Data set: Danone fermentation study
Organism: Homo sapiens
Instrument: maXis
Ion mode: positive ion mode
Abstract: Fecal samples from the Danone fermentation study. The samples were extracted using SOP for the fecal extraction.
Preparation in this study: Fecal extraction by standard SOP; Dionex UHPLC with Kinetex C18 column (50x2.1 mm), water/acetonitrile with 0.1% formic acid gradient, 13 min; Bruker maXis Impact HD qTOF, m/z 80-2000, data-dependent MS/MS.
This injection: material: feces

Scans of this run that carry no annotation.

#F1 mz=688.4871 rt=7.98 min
117.0877 , 999; 137.1318 , 255; 157.1248 , 571; 175.1315 , 451; 186.1271 , 609; 197.0065 , 361; 215.1487 , 255; 235.0076 , 346; 273.1851 , 578; 375.2636 , 293; 423.1860 , 443; 440.2609 , 286; 479.2591 , 999; 480.2634 , 443; 487.3343 , 330; 497.2672 , 609; 531.3801 , 451; 669.5504 , 278; 685.4078 , 316; 685.4646 , 578; 686.4962 , 436; 688.4965 , 533

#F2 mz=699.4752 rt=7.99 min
101.0759 , 32; 109.0906 , 48; 117.0894 , 74; 118.0918 , 51; 148.0751 , 34; 164.0456 , 33; 175.1340 , 69; 183.1027 , 33; 215.1414 , 80; 279.1495 , 36; 311.3027 , 41; 313.1940 , 33; 371.2465 , 39; 459.3209 , 32; 540.4762 , 39; 677.5327 , 53; 680.4537 , 38; 692.4475 , 33; 696.4357 , 33; 697.0120 , 88; 697.4968 , 187; 699.4805 , 999

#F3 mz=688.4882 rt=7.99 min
81.0309 , 206; 89.0325 , 174; 117.0901 , 946; 151.0053 , 311; 157.0982 , 186; 175.1329 , 999; 186.1230 , 582; 197.0125 , 214; 215.1438 , 724; 244.1673 , 315; 269.0163 , 178; 273.2003 , 283; 299.7292 , 283; 324.0084 , 190; 393.2601 , 170; 423.1991 , 550; 479.1803 , 190; 479.2458 , 283; 497.2755 , 384; 685.4015 , 275; 685.4924 , 303; 685.9578 , 271

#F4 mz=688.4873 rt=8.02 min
99.0783 , 227; 115.0739 , 120; 117.0903 , 999; 157.1057 , 137; 157.1198 , 146; 175.1331 , 750; 176.1395 , 125; 186.1234 , 418; 215.1443 , 511; 233.1755 , 115; 234.1828 , 115; 244.1659 , 498; 273.1872 , 168; 291.2173 , 247; 292.2187 , 113; 302.2047 , 129; 313.1956 , 108; 389.2680 , 113; 479.2454 , 130; 505.3330 , 178; 621.4166 , 132; 688.4885 , 122

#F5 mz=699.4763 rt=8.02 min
87.0424 , 21; 117.0906 , 91; 157.1136 , 20; 175.1338 , 22; 186.1265 , 20; 215.1488 , 25; 243.1372 , 22; 244.1682 , 26; 273.1837 , 25; 302.2101 , 49; 321.0564 , 23; 329.0189 , 20; 407.2035 , 20; 445.2767 , 43; 447.2871 , 28; 487.3344 , 19; 564.3842 , 19; 687.4786 , 33; 688.9770 , 50; 697.0104 , 83; 697.4983 , 82; 699.4790 , 999

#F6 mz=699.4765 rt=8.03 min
100.0815 , 24; 117.0902 , 108; 175.1330 , 59; 186.1149 , 18; 215.1418 , 36; 233.1764 , 26; 244.1626 , 71; 273.1885 , 39; 311.2901 , 46; 313.1989 , 20; 389.2439 , 19; 421.1903 , 21; 447.2909 , 18; 505.3416 , 28; 534.3716 , 21; 563.3788 , 22; 621.4094 , 19; 679.4759 , 30; 688.9927 , 28; 697.0033 , 204; 697.4979 , 141; 699.4785 , 999

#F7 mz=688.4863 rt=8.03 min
99.0784 , 482; 117.0897 , 999; 157.1223 , 165; 175.1322 , 500; 186.1219 , 825; 204.1552 , 200; 215.1448 , 546; 233.1767 , 418; 244.1636 , 310; 273.1873 , 737; 302.2122 , 229; 331.2302 , 194; 349.2581 , 235; 371.2422 , 174; 407.2926 , 169; 447.2899 , 262; 505.3356 , 315; 563.3686 , 436; 621.4187 , 187; 685.4741 , 194; 686.4754 , 183; 686.4955 , 174

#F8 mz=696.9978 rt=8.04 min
87.0447 , 169; 117.0897 , 326; 175.1325 , 656; 197.1165 , 175; 215.1453 , 309; 233.1744 , 298; 273.1866 , 275; 302.7122 , 263; 331.2356 , 172; 360.7491 , 135; 390.2551 , 163; 447.2716 , 146; 505.3306 , 175; 563.3771 , 166; 606.7422 , 157; 621.4204 , 146; 679.4631 , 172; 689.0055 , 200; 693.4557 , 200; 694.5116 , 332; 695.4314 , 160; 697.0035 , 999

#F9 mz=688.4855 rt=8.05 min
99.0802 , 98; 101.0942 , 145; 115.0767 , 108; 117.0900 , 999; 118.0927 , 83; 175.1344 , 249; 186.1246 , 324; 215.1450 , 384; 233.1763 , 369; 235.1581 , 108; 244.1673 , 410; 273.1863 , 268; 273.6940 , 165; 299.7343 , 76; 302.2086 , 105; 331.2040 , 126; 349.2533 , 95; 389.2495 , 119; 447.2956 , 310; 505.3357 , 132; 679.4611 , 179; 686.4489 , 90

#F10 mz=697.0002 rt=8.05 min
117.0899 , 878; 175.1311 , 690; 186.1240 , 457; 215.1483 , 159; 244.1649 , 245; 273.1895 , 183; 291.2214 , 209; 301.2129 , 171; 302.2050 , 324; 311.2952 , 663; 314.2023 , 177; 331.2185 , 195; 401.2359 , 162; 447.2954 , 560; 505.3340 , 242; 506.3478 , 200; 621.4266 , 221; 679.4552 , 221; 689.4862 , 203; 693.3882 , 268; 694.5155 , 221; 696.9968 , 999

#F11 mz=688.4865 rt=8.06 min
81.0274 , 156; 99.0784 , 152; 101.0953 , 188; 115.0732 , 187; 117.0897 , 999; 157.1191 , 192; 175.1333 , 333; 186.1216 , 643; 215.1452 , 310; 216.1471 , 135; 233.1791 , 222; 234.1760 , 147; 244.1643 , 161; 270.7130 , 121; 302.2075 , 251; 302.7167 , 145; 389.2486 , 202; 447.2976 , 255; 505.3302 , 195; 563.3763 , 141; 621.4210 , 145; 685.4688 , 114

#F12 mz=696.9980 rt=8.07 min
99.0785 , 198; 101.0993 , 406; 115.0754 , 293; 117.0895 , 731; 157.1060 , 226; 175.1334 , 339; 186.1247 , 427; 233.1731 , 558; 244.1672 , 470; 273.1912 , 477; 311.2923 , 579; 331.2108 , 205; 389.2541 , 406; 447.2925 , 410; 476.3306 , 194; 505.3434 , 268; 563.3664 , 222; 688.9944 , 427; 689.4863 , 304; 694.3871 , 226; 694.4860 , 258; 696.9979 , 999

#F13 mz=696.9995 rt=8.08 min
117.0909 , 875; 175.1335 , 726; 186.1236 , 496; 187.1333 , 341; 215.1463 , 683; 233.1766 , 558; 244.1681 , 409; 273.1850 , 999; 311.3011 , 360; 331.2227 , 571; 430.8890 , 304; 447.3016 , 658; 563.3741 , 944; 619.3986 , 310; 621.4202 , 403; 679.4606 , 459; 688.4908 , 428; 688.9924 , 745; 693.4621 , 335; 694.5226 , 571; 695.4626 , 614; 697.0081 , 825

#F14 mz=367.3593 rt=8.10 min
95.0814 , 36; 137.1039 , 23; 137.1312 , 39; 143.1181 , 31; 237.2249 , 27; 265.0594 , 21; 308.3012 , 21; 309.3111 , 27; 321.0855 , 21; 325.1596 , 23; 347.3466 , 43; 352.3302 , 22; 365.0604 , 33; 365.1348 , 999; 365.2170 , 32; 367.3595 , 30

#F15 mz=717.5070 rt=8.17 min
81.0293 , 184; 99.0781 , 352; 108.0801 , 156; 115.0747 , 156; 117.0902 , 999; 175.1350 , 298; 176.1382 , 169; 186.1255 , 232; 215.1420 , 199; 233.1752 , 355; 273.1880 , 226; 291.2174 , 220; 311.0911 , 169; 337.1065 , 340; 368.1385 , 147; 389.2546 , 144; 414.2948 , 668; 415.2993 , 328; 554.4734 , 141; 701.3937 , 153; 715.4461 , 144; 717.4999 , 156

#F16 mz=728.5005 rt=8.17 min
115.0762 , 51; 175.1304 , 113; 186.1244 , 70; 215.1418 , 53; 233.1723 , 45; 273.1861 , 68; 339.2679 , 39; 412.2805 , 59; 414.2975 , 83; 717.5078 , 39; 724.3889 , 39; 724.4825 , 42; 724.6070 , 98; 724.9872 , 71; 725.3845 , 44; 725.4611 , 71; 725.5097 , 75; 725.6096 , 83; 726.0330 , 87; 726.4759 , 41; 726.5222 , 270; 728.4961 , 999

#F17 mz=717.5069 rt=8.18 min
87.0425 , 136; 115.0735 , 232; 117.0910 , 999; 118.0910 , 157; 175.1301 , 228; 186.1262 , 447; 215.1446 , 136; 233.1745 , 354; 244.1698 , 210; 270.7023 , 120; 273.1850 , 239; 291.2204 , 272; 302.1956 , 138; 313.1966 , 147; 331.2254 , 131; 349.2563 , 163; 390.2477 , 124; 414.3027 , 506; 679.4589 , 150; 714.5377 , 145; 715.5134 , 251; 717.5112 , 180

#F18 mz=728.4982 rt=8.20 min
117.0905 , 49; 177.1181 , 24; 215.1444 , 30; 233.1808 , 34; 244.1655 , 32; 273.1789 , 23; 337.0997 , 20; 360.2558 , 42; 389.2582 , 26; 414.3000 , 39; 447.2946 , 27; 563.3728 , 21; 679.4611 , 23; 724.4667 , 23; 724.9663 , 41; 725.4233 , 33; 725.4574 , 37; 725.5635 , 20; 725.9594 , 21; 726.0181 , 166; 726.5283 , 121; 728.4980 , 999

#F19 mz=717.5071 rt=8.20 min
81.0325 , 304; 99.0799 , 242; 101.0964 , 247; 115.0743 , 366; 117.0897 , 999; 175.1340 , 847; 186.1236 , 595; 215.1450 , 510; 233.1727 , 276; 244.1694 , 705; 251.1831 , 175; 273.1875 , 618; 291.2199 , 196; 313.1949 , 193; 349.2525 , 160; 389.2672 , 245; 414.3089 , 167; 447.2880 , 273; 563.3831 , 234; 621.4147 , 193; 715.5465 , 170; 717.5023 , 175

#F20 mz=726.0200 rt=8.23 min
81.0304 , 244; 117.0902 , 602; 175.1324 , 141; 215.1422 , 125; 233.1751 , 261; 244.1660 , 392; 273.1873 , 282; 302.2041 , 193; 447.2914 , 137; 593.3279 , 165; 621.3204 , 158; 679.4509 , 155; 717.5046 , 202; 722.4882 , 130; 722.5898 , 231; 722.9951 , 176; 723.3932 , 868; 723.5446 , 190; 723.6083 , 178; 724.3958 , 420; 724.4682 , 635; 726.0172 , 999

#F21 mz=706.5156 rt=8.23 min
87.0425 , 300; 99.0792 , 215; 101.0936 , 210; 115.0744 , 386; 117.0906 , 999; 137.1068 , 273; 166.1264 , 136; 175.1332 , 835; 204.1533 , 332; 233.1770 , 662; 262.1959 , 355; 291.2190 , 143; 295.0099 , 228; 296.0119 , 137; 365.1345 , 306; 651.3432 , 137; 652.3374 , 182; 703.4643 , 158; 703.5281 , 169; 703.6209 , 239; 704.5341 , 121; 704.6465 , 133

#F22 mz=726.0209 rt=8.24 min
117.0906 , 475; 157.1189 , 115; 175.1316 , 264; 186.1251 , 193; 215.1436 , 279; 233.1746 , 218; 244.1647 , 168; 273.1924 , 116; 331.2317 , 121; 447.2905 , 129; 563.3735 , 136; 667.3265 , 150; 717.5087 , 155; 718.0087 , 158; 722.5936 , 293; 723.3914 , 999; 723.4764 , 142; 723.5906 , 115; 724.0497 , 152; 724.3933 , 509; 724.4727 , 354; 726.0206 , 857

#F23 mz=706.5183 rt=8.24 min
87.0419 , 226; 99.0777 , 226; 108.0848 , 263; 115.0748 , 348; 117.0905 , 999; 137.1074 , 428; 157.1239 , 308; 166.1297 , 170; 175.1317 , 801; 176.1387 , 221; 195.1497 , 180; 204.1528 , 515; 233.1757 , 851; 249.0043 , 184; 262.1984 , 424; 291.2147 , 285; 651.3390 , 202; 702.9521 , 196; 703.4622 , 209; 703.5173 , 228; 703.6260 , 283; 703.9543 , 164

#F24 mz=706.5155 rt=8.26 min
87.0436 , 302; 99.0776 , 221; 101.0947 , 432; 108.0850 , 555; 115.0732 , 232; 117.0904 , 999; 157.1206 , 115; 166.1313 , 150; 175.1325 , 870; 195.1440 , 146; 204.1528 , 418; 216.1691 , 94; 233.1707 , 638; 262.1982 , 290; 291.2190 , 358; 320.2389 , 110; 365.1345 , 220; 702.9583 , 243; 703.4487 , 285; 703.5259 , 218; 703.6437 , 152; 704.5458 , 124

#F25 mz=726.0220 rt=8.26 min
81.0299 , 154; 115.0720 , 109; 117.0905 , 416; 175.1337 , 120; 186.1252 , 174; 215.1454 , 98; 244.1687 , 192; 273.1873 , 223; 331.2076 , 104; 389.2563 , 124; 447.2873 , 196; 505.3343 , 141; 521.2682 , 98; 667.3239 , 125; 679.4707 , 133; 722.5901 , 203; 723.3922 , 999; 723.4723 , 127; 723.5251 , 99; 724.4120 , 370; 724.4649 , 380; 726.0188 , 559

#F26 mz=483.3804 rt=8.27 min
101.0577 , 16; 124.9996 , 13; 135.0773 , 12; 135.1140 , 10; 145.0797 , 24; 160.1207 , 12; 167.1776 , 10; 173.1280 , 10; 177.1291 , 11; 181.1268 , 10; 191.1391 , 10; 195.1351 , 10; 209.1358 , 18; 252.9984 , 14; 377.3173 , 15; 427.2896 , 13; 480.5378 , 29; 481.2607 , 48; 481.3712 , 144; 481.5472 , 22; 481.5777 , 15; 483.3793 , 999

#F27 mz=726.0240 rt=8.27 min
81.0287 , 113; 101.0700 , 123; 115.0723 , 110; 117.0895 , 260; 175.1338 , 214; 215.1474 , 128; 233.1734 , 100; 244.1639 , 138; 302.2084 , 118; 389.2472 , 136; 433.2586 , 129; 447.3046 , 125; 621.4194 , 152; 667.3268 , 158; 717.5073 , 119; 722.4894 , 106; 723.3263 , 106; 723.3916 , 999; 723.4788 , 217; 724.3887 , 385; 724.4634 , 368; 726.0314 , 289

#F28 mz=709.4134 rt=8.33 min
87.0440 , 10; 117.0931 , 27; 135.0994 , 11; 175.1315 , 17; 204.1545 , 20; 233.1716 , 18; 297.0317 , 10; 315.0397 , 11; 337.1075 , 18; 338.1010 , 13; 365.1370 , 33; 366.1499 , 14; 579.2783 , 31; 580.2792 , 10; 597.2895 , 14; 621.4100 , 10; 651.3417 , 25; 653.3510 , 68; 654.3626 , 25; 706.4914 , 20; 707.3971 , 348; 709.4127 , 999

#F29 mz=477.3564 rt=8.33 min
81.0684 , 32; 95.0814 , 37; 139.1089 , 29; 143.0705 , 24; 145.1045 , 25; 155.1015 , 26; 165.1243 , 37; 219.2066 , 40; 263.9154 , 29; 306.1357 , 52; 340.3134 , 27; 342.3008 , 30; 361.1872 , 35; 362.1558 , 27; 362.1931 , 59; 363.1773 , 30; 375.3016 , 25; 425.3724 , 28; 443.4002 , 51; 474.2763 , 27; 475.3407 , 52; 477.3543 , 999

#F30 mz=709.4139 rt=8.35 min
175.1337 , 11; 229.1425 , 9; 233.1728 , 10; 262.1986 , 9; 265.1436 , 9; 269.1389 , 8; 365.1361 , 46; 449.2128 , 11; 505.2831 , 10; 506.2769 , 8; 523.2151 , 15; 577.2639 , 22; 595.2776 , 10; 598.2967 , 9; 633.3121 , 8; 651.3349 , 28; 652.3364 , 10; 653.3462 , 56; 654.3571 , 33; 707.2944 , 10; 707.3973 , 318; 709.4134 , 999

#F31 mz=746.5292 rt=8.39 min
81.0294 , 231; 99.0796 , 226; 101.0949 , 169; 117.0899 , 999; 157.1059 , 222; 157.1229 , 146; 175.1347 , 537; 186.1250 , 441; 215.1461 , 331; 233.1754 , 496; 244.1668 , 586; 273.1836 , 300; 302.2088 , 250; 302.7068 , 118; 313.1968 , 119; 331.2268 , 165; 389.2508 , 176; 447.2942 , 284; 505.3309 , 187; 563.3764 , 210; 621.4247 , 226; 679.4587 , 135

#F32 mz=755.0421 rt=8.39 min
117.0914 , 493; 175.1321 , 206; 186.1240 , 258; 215.1419 , 209; 233.1756 , 212; 244.1673 , 370; 273.1844 , 373; 302.2076 , 298; 302.7092 , 206; 331.2221 , 198; 365.1327 , 191; 371.2416 , 152; 389.2541 , 225; 447.2947 , 237; 505.3374 , 237; 563.3735 , 177; 621.4158 , 179; 622.4320 , 158; 679.4608 , 209; 752.5757 , 287; 753.0659 , 161; 755.0438 , 999

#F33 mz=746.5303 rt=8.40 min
81.0310 , 165; 87.0422 , 145; 99.0799 , 216; 101.0948 , 163; 115.0734 , 199; 117.0897 , 999; 175.1324 , 412; 186.1241 , 480; 215.1454 , 448; 233.1748 , 402; 244.1664 , 443; 273.1876 , 353; 291.2164 , 135; 302.2104 , 232; 331.2251 , 179; 389.2507 , 253; 447.2970 , 254; 505.3365 , 249; 563.3766 , 319; 621.4166 , 245; 679.4591 , 210; 737.5055 , 148

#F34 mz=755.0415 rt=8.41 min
117.0899 , 316; 175.1322 , 303; 215.1496 , 122; 233.1740 , 110; 244.1682 , 271; 273.1892 , 139; 302.2065 , 119; 313.2007 , 145; 360.2538 , 110; 389.2582 , 129; 447.2957 , 195; 505.3366 , 196; 563.3760 , 212; 621.4219 , 156; 679.4622 , 141; 737.5092 , 98; 738.5147 , 84; 747.0320 , 117; 752.5675 , 164; 753.0614 , 111; 753.5348 , 88; 755.0398 , 999

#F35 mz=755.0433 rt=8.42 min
108.0842 , 78; 117.0901 , 243; 175.1341 , 268; 186.1233 , 104; 215.1460 , 125; 233.1713 , 147; 244.1649 , 139; 273.1863 , 106; 331.2128 , 92; 331.2295 , 92; 389.2561 , 157; 447.3004 , 155; 505.3343 , 124; 563.3722 , 223; 621.4213 , 104; 679.4529 , 104; 737.4818 , 71; 737.5089 , 70; 746.5239 , 80; 752.5632 , 171; 753.0674 , 111; 755.0429 , 999

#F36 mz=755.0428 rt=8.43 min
117.0905 , 550; 157.1018 , 143; 175.1338 , 259; 186.1250 , 161; 215.1463 , 227; 273.1836 , 194; 302.2076 , 212; 331.2101 , 176; 389.2525 , 167; 447.2907 , 286; 505.3410 , 180; 563.3770 , 170; 621.4180 , 205; 679.4598 , 167; 680.4678 , 170; 737.5153 , 169; 738.4987 , 152; 746.5210 , 180; 747.0392 , 145; 752.5607 , 159; 753.5031 , 158; 755.0423 , 999

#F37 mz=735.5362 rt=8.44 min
87.0422 , 365; 99.0797 , 320; 108.0850 , 445; 115.0743 , 528; 117.0904 , 999; 137.1047 , 313; 157.1207 , 380; 159.1388 , 176; 166.1279 , 196; 175.1329 , 667; 195.1485 , 300; 204.1542 , 694; 233.1765 , 814; 262.1972 , 368; 291.2137 , 593; 320.2358 , 239; 337.1109 , 162; 349.2627 , 213; 483.3511 , 165; 570.4772 , 348; 733.5008 , 185; 733.5491 , 225

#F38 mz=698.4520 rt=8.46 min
81.0279 , 29; 87.0424 , 232; 139.9871 , 24; 145.0884 , 67; 176.1345 , 42; 200.1208 , 56; 203.1277 , 34; 229.1410 , 38; 230.1468 , 28; 287.1836 , 46; 387.2375 , 29; 390.8761 , 34; 399.2463 , 36; 435.2363 , 30; 505.3478 , 27; 675.4373 , 29; 695.4880 , 58; 695.9721 , 413; 696.0464 , 26; 696.4225 , 51; 696.4801 , 275; 698.4532 , 999

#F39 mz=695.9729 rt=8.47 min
81.0336 , 103; 87.0428 , 266; 99.0796 , 81; 140.0837 , 89; 145.0824 , 157; 203.1259 , 95; 204.1328 , 125; 215.1514 , 93; 229.1517 , 103; 258.1632 , 99; 319.2077 , 123; 360.2404 , 79; 401.2219 , 83; 573.4230 , 89; 634.4978 , 89; 646.4333 , 107; 692.4842 , 206; 692.7799 , 87; 693.4489 , 141; 693.5150 , 277; 693.9888 , 172; 695.9733 , 999

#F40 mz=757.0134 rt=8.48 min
81.0293 , 98; 99.0785 , 59; 115.0741 , 110; 117.0883 , 76; 157.1061 , 59; 186.1242 , 59; 215.1456 , 67; 244.1643 , 85; 273.1893 , 142; 291.2133 , 63; 302.2048 , 77; 447.2953 , 121; 505.3223 , 83; 563.3759 , 133; 621.4202 , 98; 737.4815 , 77; 746.5211 , 67; 747.0241 , 89; 754.0303 , 164; 754.5352 , 148; 755.0414 , 465; 757.0150 , 999

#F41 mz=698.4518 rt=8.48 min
87.0429 , 228; 99.0786 , 30; 117.0945 , 38; 200.1177 , 58; 203.1266 , 24; 229.1457 , 37; 233.1690 , 35; 251.0689 , 28; 288.1666 , 23; 341.1993 , 45; 384.3324 , 31; 482.6911 , 22; 545.3810 , 30; 650.4278 , 34; 675.9183 , 39; 695.4597 , 29; 695.5353 , 62; 695.9728 , 261; 696.4059 , 23; 696.4777 , 186; 696.5567 , 53; 698.4502 , 999

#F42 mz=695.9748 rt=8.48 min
81.0286 , 81; 87.0432 , 406; 117.0891 , 75; 145.0879 , 67; 147.1033 , 79; 173.1297 , 69; 175.1332 , 117; 203.1256 , 130; 233.1763 , 113; 255.1676 , 86; 258.1656 , 190; 397.2948 , 70; 399.2130 , 74; 407.3705 , 99; 415.3197 , 81; 443.3155 , 67; 611.3885 , 72; 676.4597 , 69; 693.4929 , 195; 693.5294 , 319; 694.4524 , 96; 695.9686 , 999

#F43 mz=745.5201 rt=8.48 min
87.0428 , 254; 99.0791 , 419; 101.0973 , 392; 115.0746 , 809; 117.0902 , 999; 157.1214 , 292; 175.1316 , 453; 185.1143 , 247; 186.1263 , 324; 214.1368 , 421; 215.1445 , 503; 233.1733 , 777; 243.1589 , 240; 244.1661 , 360; 273.1866 , 501; 387.2352 , 245; 389.2543 , 292; 584.4888 , 362; 679.4644 , 235; 742.4998 , 482; 742.9971 , 578; 745.5159 , 274

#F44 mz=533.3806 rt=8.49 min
87.0775 , 17; 135.0798 , 18; 147.0405 , 39; 151.0728 , 23; 181.0491 , 20; 191.1001 , 29; 249.1093 , 26; 281.2956 , 24; 282.2780 , 122; 291.0738 , 18; 299.3048 , 39; 305.2344 , 21; 337.2243 , 20; 412.3796 , 18; 498.0861 , 18; 530.3607 , 22; 530.4050 , 21; 530.4752 , 29; 530.8486 , 23; 531.3766 , 200; 531.5537 , 25; 533.3811 , 999

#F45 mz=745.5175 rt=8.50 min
99.0790 , 235; 101.0960 , 385; 115.0740 , 475; 117.0905 , 509; 157.1047 , 166; 157.1216 , 194; 175.1335 , 331; 186.1223 , 377; 214.1325 , 242; 233.1718 , 204; 244.1665 , 553; 272.1789 , 268; 273.1867 , 295; 387.2359 , 253; 445.2739 , 180; 447.2923 , 248; 621.4168 , 175; 742.4923 , 666; 742.9971 , 999; 743.5040 , 393; 744.0122 , 175; 745.5099 , 168

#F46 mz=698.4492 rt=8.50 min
87.0436 , 238; 88.0464 , 47; 101.0996 , 35; 133.0874 , 38; 175.1453 , 45; 200.1173 , 45; 203.1232 , 33; 229.1401 , 84; 258.1582 , 75; 280.2628 , 48; 309.2817 , 39; 355.2466 , 40; 503.3172 , 49; 540.4579 , 46; 590.3880 , 34; 658.5204 , 34; 675.9520 , 55; 695.4910 , 103; 695.9771 , 273; 696.3741 , 45; 696.4805 , 207; 698.4507 , 999

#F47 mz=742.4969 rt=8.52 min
81.0327 , 48; 87.0428 , 154; 117.0906 , 108; 157.1225 , 46; 214.1397 , 86; 233.1715 , 70; 301.2002 , 54; 417.7528 , 44; 429.3729 , 96; 430.3874 , 46; 505.3412 , 59; 563.3824 , 64; 679.4561 , 56; 719.4918 , 66; 736.2921 , 50; 739.4727 , 59; 739.5376 , 74; 739.5850 , 77; 740.0172 , 247; 740.5192 , 284; 740.5847 , 48; 742.4974 , 999

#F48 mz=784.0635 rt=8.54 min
101.0954 , 294; 117.0894 , 602; 175.1294 , 313; 186.1245 , 248; 215.1449 , 173; 244.1669 , 259; 260.2367 , 324; 360.2536 , 256; 389.2544 , 272; 447.2979 , 188; 505.3376 , 182; 588.5322 , 223; 621.4198 , 215; 679.4609 , 193; 750.5846 , 309; 751.6026 , 204; 780.4597 , 587; 781.4680 , 355; 781.5966 , 451; 782.1007 , 250; 782.5595 , 259; 784.0550 , 999

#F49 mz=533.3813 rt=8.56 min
109.0983 , 29; 117.0946 , 28; 136.8561 , 21; 141.0491 , 20; 155.1374 , 20; 174.0704 , 24; 204.0905 , 24; 233.1312 , 21; 258.1645 , 27; 273.1420 , 20; 282.2853 , 104; 283.2737 , 20; 299.3101 , 31; 365.1251 , 32; 477.3919 , 25; 495.3838 , 24; 514.4012 , 22; 523.8682 , 20; 531.2268 , 25; 531.3886 , 147; 531.4529 , 20; 533.3823 , 999

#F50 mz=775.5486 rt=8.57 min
87.0430 , 190; 99.0795 , 200; 101.0948 , 202; 117.0905 , 999; 175.1318 , 689; 186.1221 , 385; 215.1470 , 330; 233.1757 , 397; 234.1800 , 164; 244.1650 , 463; 273.1866 , 338; 291.2168 , 188; 302.2079 , 314; 302.7122 , 165; 313.1982 , 135; 331.2199 , 143; 389.2513 , 323; 447.2930 , 199; 505.3358 , 335; 563.3788 , 226; 621.4201 , 231; 679.4628 , 190

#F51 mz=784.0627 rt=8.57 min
99.0799 , 153; 117.0910 , 405; 175.1323 , 264; 215.1453 , 154; 233.1773 , 126; 243.2070 , 104; 244.1662 , 163; 260.2372 , 231; 273.1847 , 139; 389.2513 , 134; 447.2931 , 271; 505.3364 , 208; 563.3712 , 240; 588.5359 , 322; 621.4163 , 170; 679.4683 , 145; 750.5835 , 164; 775.5505 , 108; 776.0461 , 95; 780.4559 , 211; 781.5863 , 256; 784.0640 , 999

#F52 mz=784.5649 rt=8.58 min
99.0806 , 128; 117.0902 , 313; 157.1202 , 123; 175.1311 , 160; 186.1250 , 109; 215.1431 , 138; 233.1751 , 112; 244.1642 , 114; 273.1862 , 108; 302.2076 , 120; 389.2515 , 164; 447.2910 , 260; 505.3373 , 195; 563.3788 , 193; 621.4223 , 176; 622.4222 , 106; 679.4612 , 153; 750.5889 , 102; 775.5544 , 121; 781.5784 , 322; 782.5903 , 121; 784.5615 , 999

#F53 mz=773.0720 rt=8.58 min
81.0289 , 213; 99.0791 , 319; 115.0758 , 295; 117.0903 , 999; 157.1068 , 310; 175.1322 , 855; 184.0745 , 224; 186.1227 , 851; 215.1459 , 572; 233.1749 , 359; 244.1667 , 633; 273.1856 , 528; 291.2165 , 297; 302.2089 , 398; 302.7117 , 204; 331.2249 , 225; 389.2492 , 587; 447.2968 , 443; 505.3358 , 362; 563.3730 , 488; 621.4200 , 228; 679.4611 , 297

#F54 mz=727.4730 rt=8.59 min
81.0307 , 39; 87.0426 , 169; 99.0771 , 36; 101.0977 , 25; 117.0901 , 54; 175.1342 , 37; 203.1210 , 31; 215.1418 , 38; 229.1392 , 69; 233.1772 , 26; 258.1726 , 42; 261.1723 , 30; 337.0991 , 43; 399.2307 , 25; 412.2896 , 24; 685.4097 , 34; 685.4504 , 26; 686.4394 , 34; 704.4678 , 68; 724.9926 , 311; 725.4982 , 323; 727.4745 , 999

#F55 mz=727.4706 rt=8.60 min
87.0430 , 273; 117.0935 , 43; 145.0868 , 28; 175.1310 , 26; 197.1300 , 29; 203.1256 , 41; 233.1724 , 21; 261.1692 , 35; 316.2011 , 22; 337.0999 , 49; 341.1921 , 25; 361.2169 , 23; 366.1436 , 22; 412.2812 , 24; 681.9836 , 30; 704.4699 , 21; 704.9773 , 40; 723.5388 , 25; 724.4838 , 25; 724.9969 , 405; 725.4985 , 280; 727.4719 , 999

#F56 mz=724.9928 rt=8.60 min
87.0428 , 930; 117.0906 , 117; 165.0862 , 76; 175.1318 , 209; 200.1194 , 71; 203.1275 , 152; 229.1404 , 143; 233.1707 , 74; 258.1649 , 187; 316.2036 , 94; 337.1116 , 76; 675.4351 , 78; 685.4419 , 92; 705.4684 , 72; 706.5404 , 85; 721.4666 , 140; 721.5162 , 200; 722.4570 , 122; 722.5244 , 336; 722.5897 , 76; 723.0193 , 147; 725.0017 , 999

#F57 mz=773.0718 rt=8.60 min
81.0299 , 354; 99.0790 , 379; 101.0957 , 237; 115.0742 , 318; 117.0903 , 999; 157.1210 , 264; 175.1321 , 733; 186.1235 , 521; 215.1462 , 646; 233.1769 , 411; 244.1656 , 620; 273.1884 , 519; 291.2175 , 245; 302.2077 , 567; 389.2499 , 271; 447.2924 , 471; 448.2951 , 277; 505.3341 , 556; 563.3779 , 487; 621.4160 , 480; 679.4629 , 350; 737.5041 , 336

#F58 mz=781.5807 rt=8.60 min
99.0799 , 258; 101.0952 , 202; 117.0900 , 487; 157.1227 , 197; 175.1317 , 500; 186.1253 , 297; 215.1447 , 329; 233.1759 , 284; 273.1864 , 327; 302.2077 , 377; 302.7113 , 214; 360.2502 , 202; 389.2545 , 290; 447.2945 , 354; 505.3357 , 413; 563.3706 , 391; 621.4235 , 438; 679.4597 , 360; 737.5029 , 269; 775.5564 , 308; 779.4541 , 999; 781.5783 , 382

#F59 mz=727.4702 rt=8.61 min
81.0325 , 47; 87.0423 , 251; 99.0788 , 29; 203.1302 , 36; 229.1334 , 26; 233.1724 , 42; 255.1614 , 30; 258.1617 , 26; 261.1649 , 27; 287.1718 , 22; 302.2045 , 24; 337.1096 , 36; 337.2523 , 41; 467.1495 , 24; 475.2840 , 33; 649.4162 , 25; 704.4648 , 45; 705.9639 , 30; 724.4827 , 22; 724.9971 , 309; 725.4959 , 325; 727.4722 , 999

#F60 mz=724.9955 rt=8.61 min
81.0327 , 105; 87.0427 , 992; 99.0809 , 88; 117.0893 , 197; 157.1204 , 88; 203.1277 , 328; 229.1419 , 150; 258.1592 , 96; 261.1694 , 138; 287.1886 , 84; 316.2080 , 84; 337.1010 , 94; 338.0979 , 82; 704.4590 , 110; 704.9720 , 159; 713.9964 , 108; 721.4810 , 149; 721.5273 , 192; 722.5192 , 329; 723.0116 , 314; 723.4808 , 255; 724.9971 , 999

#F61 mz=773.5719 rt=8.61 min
81.0297 , 238; 99.0789 , 439; 101.0948 , 366; 115.0749 , 280; 117.0902 , 999; 157.1213 , 286; 175.1323 , 664; 186.1233 , 481; 215.1435 , 475; 233.1739 , 493; 244.1665 , 483; 273.1850 , 506; 302.2096 , 497; 331.2263 , 278; 389.2503 , 425; 447.2953 , 594; 505.3363 , 374; 563.3729 , 516; 621.4186 , 300; 679.4621 , 331; 680.4661 , 218; 737.5044 , 210

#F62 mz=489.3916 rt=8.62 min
86.0557 , 43; 92.0567 , 58; 118.0906 , 54; 119.0914 , 60; 143.1056 , 56; 158.9937 , 49; 231.1377 , 51; 233.1500 , 115; 281.2967 , 56; 283.1129 , 62; 329.2455 , 124; 375.2025 , 84; 376.3451 , 47; 415.3282 , 47; 447.2467 , 58; 448.3241 , 49; 486.2544 , 51; 486.3369 , 47; 487.2061 , 54; 487.3564 , 292; 487.4308 , 56; 489.3914 , 999

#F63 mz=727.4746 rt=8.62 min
81.0310 , 24; 87.0419 , 151; 115.0758 , 28; 117.0905 , 56; 200.1241 , 28; 203.1275 , 45; 229.1425 , 57; 233.1755 , 19; 258.1609 , 36; 287.1807 , 30; 287.6856 , 26; 337.1023 , 21; 355.2350 , 17; 401.2339 , 18; 412.2849 , 22; 704.4800 , 28; 704.9708 , 21; 724.5264 , 21; 724.9977 , 438; 725.4983 , 298; 725.8284 , 19; 727.4727 , 999
